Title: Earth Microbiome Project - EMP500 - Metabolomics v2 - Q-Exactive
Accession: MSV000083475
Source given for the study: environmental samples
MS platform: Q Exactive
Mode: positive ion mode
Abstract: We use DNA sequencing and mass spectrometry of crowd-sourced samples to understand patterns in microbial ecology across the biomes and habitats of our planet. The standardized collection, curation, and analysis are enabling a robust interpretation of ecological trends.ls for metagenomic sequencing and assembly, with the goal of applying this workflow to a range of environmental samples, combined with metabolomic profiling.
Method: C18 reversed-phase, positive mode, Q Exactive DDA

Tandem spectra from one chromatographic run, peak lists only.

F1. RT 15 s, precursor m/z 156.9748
peak_mz:
156.9748,95.1395,77.8849,74.8306,67.7722,67.4985,67.2178,62.9821,57.4347,53.1309
relative abundance:
137,48,43,43,41,51,39,999,38,37

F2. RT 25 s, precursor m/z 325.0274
peak_mz:
205.0681,142.9479,124.9377
relative abundance:
250,999,61

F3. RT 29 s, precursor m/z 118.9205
peak_mz:
118.9210,117.0701,101.1084,101.0250,100.9885,91.0539,72.0812,60.0767,59.9309,59.0734,59.0690,58.0656
relative abundance:
39,44,28,41,64,238,40,63,24,461,153,999

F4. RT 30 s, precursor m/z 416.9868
peak_mz:
337.0181,336.9095,319.0094,318.8954,256.9424,179.0246,141.8553,98.9755,73.0816
relative abundance:
140,152,999,51,140,35,33,45,29

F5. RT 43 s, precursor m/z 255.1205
peak_mz:
255.1199,170.1173
relative abundance:
999,278

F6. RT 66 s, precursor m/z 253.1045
peak_mz:
253.1048,249.8741,236.1271,209.1637,192.1373,190.9619,172.9525,154.9416,150.1282,138.1276,62.9982
relative abundance:
999,79,107,126,158,107,197,110,87,548,57

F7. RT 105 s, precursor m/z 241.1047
peak_mz:
241.1045,233.9939,223.0946,177.0904,165.0894,142.0013,123.0810,99.0438
relative abundance:
999,64,135,57,57,52,54,74

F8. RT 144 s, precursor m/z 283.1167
peak_mz:
283.1156,265.1407,247.1319,225.1090
relative abundance:
467,999,21,24

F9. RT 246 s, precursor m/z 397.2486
peak_mz:
397.2521,380.2202,341.1854,288.1465,282.1474,281.2130,266.1901,225.1504,172.1120,147.1166,125.0958,123.0439,121.1009,109.1011,107.0855,95.0858,81.0699,67.0546
relative abundance:
999,182,367,447,124,149,133,125,200,92,119,135,100,376,186,113,112,98

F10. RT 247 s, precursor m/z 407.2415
peak_mz:
407.2416,389.2354,307.1513,225.1095,165.0898,163.1116,161.0959,149.0960,149.0572,135.0803,125.0960,123.0808,121.1010,107.0853,99.0442,95.0490,93.0699,83.0492
relative abundance:
999,132,125,138,212,117,131,112,198,127,229,174,114,137,240,126,147,122

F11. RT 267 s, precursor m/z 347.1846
peak_mz:
347.1828,329.1744,311.1639,283.1690,265.1587,255.1739,249.1094,247.1476,237.1639,197.0963,181.1010,171.1169,159.0803,145.1010,131.0854,125.0959,107.0853,81.0699
relative abundance:
999,145,424,146,229,235,140,98,150,85,146,138,376,105,474,673,130,94

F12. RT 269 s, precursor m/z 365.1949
peak_mz:
365.1925,347.2213,149.0959,141.0543,135.0800,127.1114,125.0960,123.0801,123.0416,121.1008,119.0853,109.0647,107.0854,105.0699,99.0439,95.0853,93.0697,81.0700
relative abundance:
999,111,91,107,89,90,197,94,194,85,87,114,113,87,112,108,105,99
